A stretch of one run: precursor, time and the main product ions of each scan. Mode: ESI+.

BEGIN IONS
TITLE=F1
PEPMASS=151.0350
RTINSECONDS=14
66.0195 8
68.9827 29
69.9811 7
82.0129 12
86.9927 100
87.9931 10
88.9903 23
89.0191 6
96.9876 31
98.0211 6
98.9825 5
100.0239 27
105.0022 88
106.0049 13
107.0013 13
107.9820 6
110.0080 26
116.9858 6
118.0331 12
123.0124 21
125.9915 36
128.0185 40
129.0186 7
130.0148 6
133.9804 6
134.9968 9
138.0011 9
146.0303 11
END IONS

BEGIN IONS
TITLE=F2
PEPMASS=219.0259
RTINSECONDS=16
84.0806 4
95.0591 5
96.0665 5
104.1061 4
107.0590 5
109.0751 100
110.0783 7
120.0686 3
121.0744 21
122.0821 16
123.0894 5
133.0740 3
134.0812 2
135.0897 18
138.0806 5
139.0834 5
143.0332 2
145.0744 3
151.0854 11
156.1007 3
163.0855 12
173.1067 2
181.0966 12
199.1064 16
200.0953 3
200.1277 14
201.1264 2
217.1150 4
END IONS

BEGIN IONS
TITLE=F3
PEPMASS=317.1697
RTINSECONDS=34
110.0593 56
135.0904 81
147.0903 50
149.1055 90
161.1075 56
162.1129 34
163.1208 36
165.1011 44
173.1072 32
175.1217 43
189.1018 41
190.0920 34
191.1163 81
203.1171 65
209.1258 86
219.1124 39
220.0598 41
221.1288 88
233.1283 43
239.1373 100
245.1285 49
251.1376 33
263.1388 61
281.1483 33
297.1441 35
299.1573 90
315.1526 38
315.1907 64
END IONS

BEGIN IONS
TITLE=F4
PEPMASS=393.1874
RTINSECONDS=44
146.0582 24
148.0741 29
149.0713 12
174.0564 10
175.0854 16
177.1025 10
191.0803 72
215.1172 15
219.0753 20
243.1145 20
245.1309 21
247.1095 13
263.1387 12
265.1200 13
273.1217 12
287.1503 12
288.1320 56
289.1190 56
290.1222 17
304.1326 11
313.1298 12
316.1300 17
317.1149 15
331.1408 76
359.1360 32
376.1836 11
391.1856 35
393.1855 100
END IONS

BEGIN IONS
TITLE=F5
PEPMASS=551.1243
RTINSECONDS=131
135.0436 10
145.0260 5
163.0377 100
164.0431 13
167.0330 5
194.0801 10
195.0716 5
255.0175 6
273.0267 8
308.1074 5
332.1067 6
374.0749 6
393.0475 9
411.0590 14
429.0691 13
430.0722 5
445.1276 5
506.2523 5
532.2045 5
548.2237 8
548.2574 8
549.1868 5
549.2548 14
END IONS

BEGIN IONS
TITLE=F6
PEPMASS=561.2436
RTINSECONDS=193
111.0445 9
119.0492 6
127.0378 6
147.0430 44
148.0478 8
192.0602 6
269.1493 20
270.1473 6
271.1270 8
293.1065 7
297.1432 11
317.0653 28
318.0669 10
321.0656 6
379.1901 6
397.1936 7
399.1419 6
415.2051 17
416.2071 6
433.1590 7
449.1763 7
454.1868 6
482.1998 6
540.2358 7
558.2522 16
559.2180 22
559.2659 20
561.2430 100
END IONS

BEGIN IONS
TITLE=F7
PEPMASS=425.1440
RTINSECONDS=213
111.0470 6
124.0756 5
137.0766 5
142.0466 5
147.0437 100
148.0454 9
176.1456 5
258.1306 5
292.1051 6
293.1032 8
294.1061 6
298.1079 5
299.1481 5
305.1184 5
308.1583 5
310.1235 5
324.1099 6
364.1850 5
405.1521 5
409.2466 6
422.1721 5
423.1586 5
423.2018 10
END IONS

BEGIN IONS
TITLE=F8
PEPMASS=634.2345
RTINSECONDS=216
114.1020 1
123.0449 3
147.0423 4
148.0495 1
165.0538 4
194.0828 1
218.1169 2
221.1263 3
222.1116 98
223.1142 6
236.1266 8
253.1552 1
293.1853 80
294.1864 9
310.1238 2
310.2092 2
386.1649 2
437.1888 1
456.2489 94
457.2362 22
458.2366 3
474.2588 100
475.2619 14
504.1706 1
631.2562 2
631.3015 1
632.2802 2
634.2267 2
END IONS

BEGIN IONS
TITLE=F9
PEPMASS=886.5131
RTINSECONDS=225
110.0694 1
120.0795 2
130.0638 2
147.0434 3
159.0897 3
221.1011 1
293.1033 1
317.0637 1
349.1644 2
377.1542 2
411.2888 1
563.2209 4
854.3276 1
882.4846 49
883.3038 1
883.3589 2
883.4875 81
884.3181 2
884.4966 100
886.5142 80
END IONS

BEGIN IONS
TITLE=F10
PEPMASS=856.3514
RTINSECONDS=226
70.0658 5
110.0685 7
120.0789 8
130.0653 11
136.0760 5
147.0445 7
159.0929 13
160.0940 4
170.0607 4
175.1043 6
183.1482 4
187.0862 3
233.1270 5
317.0699 5
324.1320 4
349.1605 7
373.1844 4
377.1566 13
448.2020 6
563.2212 18
564.2225 7
660.2712 6
835.5525 3
852.4991 100
853.3875 4
853.4990 43
854.5045 14
856.3439 6
END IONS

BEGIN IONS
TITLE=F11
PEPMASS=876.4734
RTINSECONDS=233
147.0427 2
249.0995 1
317.0668 1
876.4728 100
END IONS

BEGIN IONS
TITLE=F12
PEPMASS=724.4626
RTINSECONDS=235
147.0412 1
627.3641 1
722.3093 1
722.4405 2
724.4623 100
END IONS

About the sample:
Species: Solanum tuberosum
Mass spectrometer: maXis
Preparation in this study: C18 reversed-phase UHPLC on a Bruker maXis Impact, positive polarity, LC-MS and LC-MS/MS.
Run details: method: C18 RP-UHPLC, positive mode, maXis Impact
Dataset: Food potato 2018
